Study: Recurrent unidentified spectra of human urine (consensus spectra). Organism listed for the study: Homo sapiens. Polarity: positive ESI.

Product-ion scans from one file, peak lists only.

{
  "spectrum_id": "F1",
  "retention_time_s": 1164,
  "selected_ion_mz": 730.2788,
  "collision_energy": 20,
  "ions": [[554.246, 999], [204.087, 113], [178.227, 48], [126.055, 41], [357.794, 34], [306.262, 33], [612.750, 33], [606.722, 33], [422.911, 32], [56.915, 31], [332.940, 30], [206.865, 30]]
}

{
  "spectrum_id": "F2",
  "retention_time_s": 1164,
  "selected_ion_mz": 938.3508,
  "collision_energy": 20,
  "ions": [[583.255, 999], [704.275, 236], [410.182, 91], [181.106, 55], [89.122, 47], [519.517, 46], [757.213, 46], [858.057, 46], [773.483, 45], [270.055, 45], [520.393, 44], [56.976, 43], [755.601, 42], [381.959, 38], [121.914, 35]]
}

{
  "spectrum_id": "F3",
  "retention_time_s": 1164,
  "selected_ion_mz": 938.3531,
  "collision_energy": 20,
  "ions": [[583.256, 999], [704.278, 152], [410.182, 80], [912.942, 75], [929.372, 73], [731.795, 72], [168.980, 66], [494.805, 65], [604.622, 64], [75.973, 63], [93.036, 62], [93.113, 62], [855.007, 61], [789.498, 61], [771.232, 59], [462.060, 59], [354.967, 57], [588.548, 56], [111.883, 43], [562.891, 42], [82.059, 35]]
}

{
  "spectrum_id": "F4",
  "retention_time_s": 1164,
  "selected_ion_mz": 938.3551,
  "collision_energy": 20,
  "ions": [[583.255, 999], [704.274, 176], [114.066, 81], [583.307, 60], [410.180, 53], [874.252, 43], [261.105, 42], [427.914, 41], [608.573, 41], [754.951, 41], [267.267, 40], [657.511, 39], [344.313, 39], [771.481, 39], [512.150, 39], [705.481, 38], [606.786, 37], [510.726, 37], [394.242, 36], [308.780, 35], [429.065, 33]]
}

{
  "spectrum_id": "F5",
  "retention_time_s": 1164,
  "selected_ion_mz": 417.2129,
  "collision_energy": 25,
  "ions": [[223.170, 999], [376.106, 353], [241.181, 240], [205.159, 160], [259.122, 124], [357.122, 63], [224.798, 62], [292.119, 58], [358.991, 54], [301.134, 54], [160.121, 54], [240.054, 52], [159.082, 51], [115.069, 50], [59.972, 50], [205.826, 50], [245.058, 47], [282.188, 45]]
}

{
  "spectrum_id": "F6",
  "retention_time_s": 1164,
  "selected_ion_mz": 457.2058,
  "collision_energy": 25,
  "ions": [[281.173, 999], [457.206, 145], [281.080, 51], [305.051, 46], [263.164, 38], [323.060, 38]]
}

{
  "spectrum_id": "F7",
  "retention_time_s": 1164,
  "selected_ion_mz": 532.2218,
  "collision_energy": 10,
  "ions": [[532.221, 999], [411.202, 260], [217.159, 71], [235.169, 70], [356.189, 13]]
}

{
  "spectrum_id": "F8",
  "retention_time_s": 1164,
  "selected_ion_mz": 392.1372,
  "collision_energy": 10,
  "ions": [[295.117, 999], [149.022, 269], [304.122, 213], [210.053, 129], [219.058, 124], [167.033, 118], [135.116, 102], [205.121, 87], [286.112, 83], [228.063, 77], [383.132, 70], [107.085, 67], [159.115, 62], [150.025, 61], [71.086, 60], [216.107, 56], [207.102, 45], [272.070, 43]]
}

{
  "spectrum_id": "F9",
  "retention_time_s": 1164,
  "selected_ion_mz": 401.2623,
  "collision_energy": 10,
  "ions": [[384.236, 999], [392.749, 997], [321.189, 531], [393.250, 307], [401.265, 215], [384.737, 204], [225.147, 179], [320.186, 84], [225.185, 65], [221.139, 60], [263.816, 54], [362.224, 52], [394.937, 50], [133.086, 49], [343.834, 49], [54.006, 40], [220.950, 36]]
}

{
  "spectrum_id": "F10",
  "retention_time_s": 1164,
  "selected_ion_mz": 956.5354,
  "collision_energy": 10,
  "ions": [[956.535, 999], [178.224, 148], [463.992, 76], [345.744, 64], [522.411, 62], [274.091, 62], [414.722, 62], [904.110, 60], [80.914, 60], [162.806, 60], [266.308, 59], [168.888, 58], [364.163, 57], [729.409, 55], [291.059, 50], [119.983, 31]]
}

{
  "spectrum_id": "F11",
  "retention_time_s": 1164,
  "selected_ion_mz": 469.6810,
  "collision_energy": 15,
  "ions": [[114.066, 999], [348.660, 362], [293.172, 225], [122.027, 155], [409.171, 107], [349.162, 102], [293.137, 94], [209.081, 86], [277.106, 62], [409.671, 57], [293.120, 54], [428.167, 51], [345.144, 41], [115.069, 40], [339.655, 38], [113.058, 37], [425.204, 33]]
}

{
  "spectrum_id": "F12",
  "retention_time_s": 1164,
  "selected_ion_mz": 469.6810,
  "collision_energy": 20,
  "ions": [[114.066, 999], [348.660, 200], [209.081, 89], [293.173, 89], [122.027, 71], [293.138, 63], [113.059, 62], [293.120, 52], [389.312, 47], [340.157, 45], [264.155, 45], [217.204, 43], [380.693, 43], [362.246, 43], [287.139, 42], [306.862, 42], [320.375, 41], [287.869, 41], [383.775, 40], [291.850, 39], [414.065, 39], [301.352, 38], [408.425, 35]]
}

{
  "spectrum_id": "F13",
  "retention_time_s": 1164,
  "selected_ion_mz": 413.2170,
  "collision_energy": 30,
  "ions": [[237.076, 999], [237.147, 267], [237.110, 234], [219.174, 197], [289.095, 93], [149.096, 74], [235.130, 56], [201.164, 55], [257.047, 54], [288.203, 50], [219.138, 47], [159.117, 47], [236.133, 43], [177.128, 43], [199.021, 42], [288.142, 41], [93.880, 39], [167.028, 30]]
}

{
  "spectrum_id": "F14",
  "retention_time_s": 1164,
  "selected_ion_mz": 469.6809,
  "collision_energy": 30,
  "ions": [[114.066, 999], [293.172, 239], [293.121, 168], [113.058, 127], [293.137, 120], [292.117, 87], [122.027, 76], [311.116, 63], [331.163, 44], [293.104, 41], [96.060, 37], [192.170, 36], [403.037, 36], [294.121, 36], [321.099, 36], [188.781, 34], [207.017, 34], [401.053, 31], [139.009, 31], [286.699, 31]]
}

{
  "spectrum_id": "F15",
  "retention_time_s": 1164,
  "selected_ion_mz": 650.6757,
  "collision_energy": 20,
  "ions": [[650.675, 999], [333.146, 148], [189.033, 113], [446.240, 90], [248.305, 59], [387.427, 56], [622.755, 54], [580.056, 52], [290.360, 51], [84.100, 50], [134.174, 50], [73.017, 49], [611.901, 49], [373.136, 49], [97.036, 49], [87.912, 38], [384.223, 33], [248.774, 29], [68.980, 26]]
}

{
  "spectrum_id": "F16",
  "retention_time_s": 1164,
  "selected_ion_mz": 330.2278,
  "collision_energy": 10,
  "ions": [[330.228, 999], [271.154, 5]]
}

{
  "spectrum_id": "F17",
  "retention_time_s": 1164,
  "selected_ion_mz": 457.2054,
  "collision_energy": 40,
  "ions": [[281.173, 999], [178.227, 61]]
}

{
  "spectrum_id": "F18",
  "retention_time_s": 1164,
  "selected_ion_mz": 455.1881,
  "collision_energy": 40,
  "ions": [[279.157, 999], [233.046, 261], [235.063, 118], [159.117, 114], [195.065, 106], [331.161, 71], [236.071, 63], [394.146, 54], [330.155, 54], [176.113, 53], [205.087, 52], [282.100, 52], [158.093, 51], [238.902, 50], [407.168, 49], [291.854, 48], [448.714, 48], [297.103, 38]]
}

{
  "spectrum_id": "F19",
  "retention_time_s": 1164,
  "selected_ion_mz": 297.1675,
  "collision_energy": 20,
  "ions": [[297.168, 999], [232.928, 12], [279.158, 11], [251.180, 10], [253.178, 8], [279.211, 7], [250.939, 6], [214.918, 6], [279.232, 5]]
}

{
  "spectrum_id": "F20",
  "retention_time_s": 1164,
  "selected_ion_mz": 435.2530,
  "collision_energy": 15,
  "ions": [[435.253, 999], [255.159, 21], [259.131, 6], [259.095, 6]]
}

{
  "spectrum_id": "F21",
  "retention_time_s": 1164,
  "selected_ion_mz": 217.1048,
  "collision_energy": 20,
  "ions": [[217.105, 999]]
}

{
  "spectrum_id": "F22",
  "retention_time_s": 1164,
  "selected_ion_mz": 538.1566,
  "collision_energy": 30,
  "ions": [[362.202, 999], [361.199, 346], [191.053, 311], [344.191, 243], [148.004, 109], [343.188, 91], [484.248, 47], [114.066, 43], [469.071, 40], [110.071, 36], [415.670, 35], [92.997, 35], [112.098, 34], [370.435, 34], [375.192, 33], [51.904, 32], [329.069, 32], [355.951, 32], [121.137, 31], [267.116, 30]]
}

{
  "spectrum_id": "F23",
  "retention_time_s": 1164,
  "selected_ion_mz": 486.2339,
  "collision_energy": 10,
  "ions": [[486.234, 999], [310.091, 6]]
}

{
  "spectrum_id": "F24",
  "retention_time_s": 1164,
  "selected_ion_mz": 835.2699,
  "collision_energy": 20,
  "ions": [[437.112, 999], [377.091, 195], [321.101, 63], [455.122, 56], [483.206, 54], [419.102, 40]]
}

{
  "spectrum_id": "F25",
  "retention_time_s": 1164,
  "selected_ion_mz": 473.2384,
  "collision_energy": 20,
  "ions": [[305.186, 999], [169.061, 298], [297.168, 166], [473.237, 88], [180.102, 51], [166.086, 33]]
}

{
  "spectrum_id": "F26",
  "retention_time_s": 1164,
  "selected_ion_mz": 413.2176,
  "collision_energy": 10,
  "ions": [[413.217, 999], [219.174, 231], [237.076, 58], [261.112, 39], [237.148, 39], [237.185, 25], [237.111, 20], [395.207, 11]]
}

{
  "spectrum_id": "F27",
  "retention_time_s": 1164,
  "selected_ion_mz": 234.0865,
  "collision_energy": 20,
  "ions": [[202.066, 999], [193.061, 843], [190.985, 202], [107.085, 185], [211.071, 179], [93.070, 178], [184.055, 176], [98.975, 103], [135.116, 100], [163.024, 100], [172.974, 69], [154.019, 63], [116.985, 50], [79.054, 36], [208.995, 34]]
}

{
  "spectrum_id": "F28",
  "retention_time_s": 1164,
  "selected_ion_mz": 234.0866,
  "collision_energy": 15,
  "ions": [[202.066, 999], [193.061, 817], [190.985, 193], [211.071, 186], [107.085, 185], [93.070, 171], [184.055, 167], [98.975, 104], [135.116, 101], [163.024, 92], [154.019, 64], [172.974, 63], [116.985, 43], [79.054, 37]]
}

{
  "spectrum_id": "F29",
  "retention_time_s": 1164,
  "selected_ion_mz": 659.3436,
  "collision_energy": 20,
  "ions": [[431.233, 999], [300.138, 135], [397.208, 127], [169.097, 121], [263.142, 114], [528.250, 60], [326.171, 51]]
}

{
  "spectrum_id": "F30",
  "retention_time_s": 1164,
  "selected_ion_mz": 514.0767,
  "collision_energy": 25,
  "ions": [[294.053, 999], [380.054, 787], [357.062, 734], [339.051, 635], [338.043, 604], [266.058, 476], [398.065, 439], [406.070, 431], [381.061, 370], [496.066, 287], [276.043, 279], [392.054, 265], [362.080, 249], [322.048, 249], [356.054, 240], [344.069, 210], [339.119, 208], [388.060, 187], [278.058, 179], [337.161, 175], [310.048, 170], [295.060, 160], [410.065, 160], [336.064, 146], [393.062, 140], [340.059, 135], [362.044, 127], [424.081, 121], [320.033, 120], [248.048, 108], [364.059, 99], [293.046, 96], [194.037, 94], [360.064, 91], [363.051, 88], [350.043, 86]]
}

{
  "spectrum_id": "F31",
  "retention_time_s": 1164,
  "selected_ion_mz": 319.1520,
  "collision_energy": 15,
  "ions": [[319.152, 999], [203.071, 32], [301.179, 12], [301.217, 9], [275.073, 8], [301.143, 7], [261.057, 6], [194.118, 6], [273.222, 6], [273.058, 5]]
}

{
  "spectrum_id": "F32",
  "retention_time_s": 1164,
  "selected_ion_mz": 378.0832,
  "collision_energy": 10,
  "ions": [[378.083, 999], [298.126, 50]]
}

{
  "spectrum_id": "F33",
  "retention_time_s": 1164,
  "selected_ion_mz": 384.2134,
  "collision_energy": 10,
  "ions": [[384.213, 999], [259.133, 7]]
}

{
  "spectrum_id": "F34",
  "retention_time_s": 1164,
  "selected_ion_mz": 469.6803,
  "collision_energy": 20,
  "ions": [[114.066, 999], [209.081, 305], [348.661, 154], [122.027, 102], [277.107, 99], [293.173, 97], [339.655, 86], [113.059, 71], [349.163, 43], [340.157, 30]]
}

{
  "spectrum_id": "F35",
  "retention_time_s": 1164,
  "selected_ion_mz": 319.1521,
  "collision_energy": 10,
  "ions": [[319.152, 999], [203.071, 9], [301.181, 7], [301.217, 6]]
}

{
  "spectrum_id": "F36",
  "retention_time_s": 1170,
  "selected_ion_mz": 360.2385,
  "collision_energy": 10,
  "ions": [[360.238, 999], [301.165, 8], [185.117, 7]]
}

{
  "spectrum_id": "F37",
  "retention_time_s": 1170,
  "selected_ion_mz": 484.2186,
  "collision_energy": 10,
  "ions": [[484.218, 999], [309.087, 111], [265.143, 64], [178.227, 54], [369.082, 17], [308.153, 16], [377.770, 16], [291.124, 15], [380.086, 15], [239.997, 15], [182.911, 15], [308.129, 14], [223.044, 14], [87.976, 14], [109.984, 12], [383.265, 12], [55.982, 11], [167.069, 10], [54.919, 7]]
}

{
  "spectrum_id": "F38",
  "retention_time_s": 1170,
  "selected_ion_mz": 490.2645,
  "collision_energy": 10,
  "ions": [[490.264, 999], [279.122, 80], [314.141, 33], [237.123, 31], [449.052, 19], [114.065, 13], [178.229, 12], [445.136, 12]]
}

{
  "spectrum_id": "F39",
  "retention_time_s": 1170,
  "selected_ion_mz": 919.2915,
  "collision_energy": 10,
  "ions": [[479.122, 999], [886.888, 31]]
}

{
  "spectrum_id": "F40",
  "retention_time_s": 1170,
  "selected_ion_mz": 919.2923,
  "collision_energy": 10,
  "ions": [[479.123, 999], [497.133, 42]]
}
